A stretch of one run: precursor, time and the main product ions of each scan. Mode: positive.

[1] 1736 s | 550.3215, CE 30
mass	Abundance
63.555	876
500.972	1000

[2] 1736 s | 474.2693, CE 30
mass	Abundance
88.112	1000
96.968	400
123.080	435
351.957	482

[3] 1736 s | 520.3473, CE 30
mass	Abundance
88.112	1000
101.866	729
123.080	914
279.929	747
459.762	645

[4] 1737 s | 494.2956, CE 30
mass	Abundance
53.965	733
58.916	930
59.060	893
66.027	804
83.022	791
94.943	843
99.125	761
99.868	947
99.878	811
109.063	852
122.876	806
123.080	828
136.866	842
142.934	730
163.793	884
163.811	732
167.900	774
176.116	846
192.976	869
195.147	832
196.179	874
264.256	824
277.137	727
308.319	843
325.064	735
348.188	771
403.678	754
446.939	1000

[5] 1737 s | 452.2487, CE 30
mass	Abundance
53.347	747
78.921	758
104.027	1000

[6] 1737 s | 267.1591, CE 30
mass	Abundance
63.919	916
65.334	728
146.684	778
267.156	1000

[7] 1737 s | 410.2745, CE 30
mass	Abundance
88.072	852
93.028	808
117.022	794
218.905	1000
359.209	905

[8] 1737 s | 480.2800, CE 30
mass	Abundance
57.745	905
62.373	923
72.515	1000
100.783	917
109.729	875
112.427	963
342.152	997
366.544	956

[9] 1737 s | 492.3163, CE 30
mass	Abundance
59.060	623
60.008	563
88.112	864
97.065	1000
99.044	586
106.058	592
123.081	718
155.905	536
236.164	584
402.803	597
478.897	591

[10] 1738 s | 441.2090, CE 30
mass	Abundance
60.001	781
137.546	1000
140.987	737
227.369	857

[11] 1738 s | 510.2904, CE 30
mass	Abundance
130.126	898
131.112	1000
378.783	988
420.383	919
444.340	918

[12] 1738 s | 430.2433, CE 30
mass	Abundance
62.029	321
74.096	478
88.112	1000
102.128	554
123.080	386
211.115	379

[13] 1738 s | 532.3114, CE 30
mass	Abundance
63.398	564
88.112	668
90.583	576
99.044	1000
107.425	659
111.474	604
118.516	571
135.252	724
169.087	647
178.274	587

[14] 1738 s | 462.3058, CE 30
mass	Abundance
88.112	1000
97.065	832
99.044	420
102.128	757
123.080	463
141.091	393
287.202	424
448.733	445

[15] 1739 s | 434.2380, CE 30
mass	Abundance
74.097	729
88.112	1000
97.064	451
109.065	340
125.060	379

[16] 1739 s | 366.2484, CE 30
mass	Abundance
61.663	721
62.684	703
78.793	1000
101.256	709
138.069	751
165.291	766
215.416	802
278.589	726

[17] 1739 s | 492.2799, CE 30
mass	Abundance
59.060	1000
74.096	895
88.111	974
102.128	727
151.821	752
370.899	721
474.829	761

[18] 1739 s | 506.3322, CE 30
mass	Abundance
88.112	1000
97.064	826
99.043	534
113.059	464
147.827	477
450.068	496
491.204	582

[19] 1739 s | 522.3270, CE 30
mass	Abundance
67.779	847
72.908	842
88.112	951
97.065	1000
198.516	762

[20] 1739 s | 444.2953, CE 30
mass	Abundance
88.112	1000
110.959	552
123.081	467
312.389	521

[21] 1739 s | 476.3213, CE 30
mass	Abundance
74.096	737
88.112	1000
99.044	747
137.924	685
289.109	593

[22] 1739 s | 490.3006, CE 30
mass	Abundance
59.060	322
88.112	1000
142.069	356
195.063	357
363.768	402

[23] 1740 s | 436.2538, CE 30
mass	Abundance
57.971	528
73.973	556
98.973	564
101.060	1000
153.846	550

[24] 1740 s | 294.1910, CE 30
mass	Abundance
74.581	1000
211.950	919
243.400	829

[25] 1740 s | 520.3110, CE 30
mass	Abundance
71.884	398
88.112	1000
99.043	593
101.060	542
123.080	438
157.086	502

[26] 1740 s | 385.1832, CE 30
mass	Abundance
82.982	920
97.064	1000
113.059	966
137.058	882
137.091	926
246.842	900
312.041	973
339.052	973

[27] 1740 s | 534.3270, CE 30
mass	Abundance
59.060	806
59.978	551
88.112	1000
102.977	671
298.292	604

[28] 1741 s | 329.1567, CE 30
mass	Abundance
78.125	817
224.869	1000

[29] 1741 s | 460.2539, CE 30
mass	Abundance
59.060	1000
88.112	882
119.086	838
123.080	810

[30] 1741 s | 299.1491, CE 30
mass	Abundance
65.596	958
88.022	900
109.101	890
132.325	914
202.524	1000
234.303	891
276.298	811

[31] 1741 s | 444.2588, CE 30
mass	Abundance
68.538	281
74.429	315
85.364	273
85.748	321
88.112	1000
98.060	323
100.712	344
164.861	272

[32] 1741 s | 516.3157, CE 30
mass	Abundance
59.060	572
88.112	1000
313.153	459
385.427	463
435.841	488

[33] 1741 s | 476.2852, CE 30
mass	Abundance
56.231	408
73.919	402
88.112	1000
132.966	457
142.347	418
170.468	464
187.443	503

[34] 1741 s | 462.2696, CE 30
mass	Abundance
74.097	376
88.112	1000
97.064	519
113.060	464
123.118	413
223.821	355
285.997	419
334.194	335
426.501	443

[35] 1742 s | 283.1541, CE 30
mass	Abundance
104.992	1000
148.067	277
183.060	302
283.154	449

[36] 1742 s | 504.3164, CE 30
mass	Abundance
59.060	512
88.112	1000
138.149	429
169.087	476

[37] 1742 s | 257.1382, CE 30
mass	Abundance
67.046	1000
81.092	966
121.950	897
161.135	869

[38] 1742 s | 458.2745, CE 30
mass	Abundance
68.024	416
88.112	1000
102.127	656
182.159	438
208.021	440
249.757	480
315.853	521

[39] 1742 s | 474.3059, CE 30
mass	Abundance
53.659	500
71.513	425
88.112	1000
99.044	473
126.537	520
230.289	459

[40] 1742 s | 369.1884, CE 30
mass	Abundance
63.918	998
84.091	964
146.144	938
151.024	892
330.862	1000

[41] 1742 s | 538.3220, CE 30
mass	Abundance
95.960	818
102.305	954
339.950	1000

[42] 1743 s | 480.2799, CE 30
mass	Abundance
59.060	930
67.068	776
69.959	1000
95.893	947
173.938	828
273.900	873
354.985	818
402.269	883

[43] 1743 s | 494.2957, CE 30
mass	Abundance
63.169	695
66.589	651
99.044	1000
131.336	625
246.595	717

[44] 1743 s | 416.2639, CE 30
mass	Abundance
62.217	348
74.097	372
88.112	1000
145.594	363
199.328	368

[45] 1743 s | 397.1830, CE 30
mass	Abundance
148.853	568
209.078	1000
307.480	578

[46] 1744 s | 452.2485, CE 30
mass	Abundance
55.437	853
63.324	876
79.073	867
80.598	901
81.691	856
83.020	997
88.112	1000
147.562	876
159.279	881
275.652	907

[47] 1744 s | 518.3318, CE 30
mass	Abundance
59.060	1000
88.112	659
90.047	606
121.027	566
187.151	632
277.247	567
385.333	611

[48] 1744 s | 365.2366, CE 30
mass	Abundance
61.054	916
68.040	864
230.937	915
340.742	1000

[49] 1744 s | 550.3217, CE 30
mass	Abundance
60.121	689
97.064	1000
101.060	946
217.451	891
369.376	757

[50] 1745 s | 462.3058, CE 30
mass	Abundance
56.919	292
88.112	1000
97.065	400
99.044	435
102.127	336
109.119	314
120.054	312
123.080	374
163.112	289
358.821	316
413.675	280

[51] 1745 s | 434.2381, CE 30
mass	Abundance
58.983	365
59.060	631
65.888	342
74.096	1000
88.112	963
99.044	532

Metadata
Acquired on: Thermo Orbitrap ID-X Tribrid
This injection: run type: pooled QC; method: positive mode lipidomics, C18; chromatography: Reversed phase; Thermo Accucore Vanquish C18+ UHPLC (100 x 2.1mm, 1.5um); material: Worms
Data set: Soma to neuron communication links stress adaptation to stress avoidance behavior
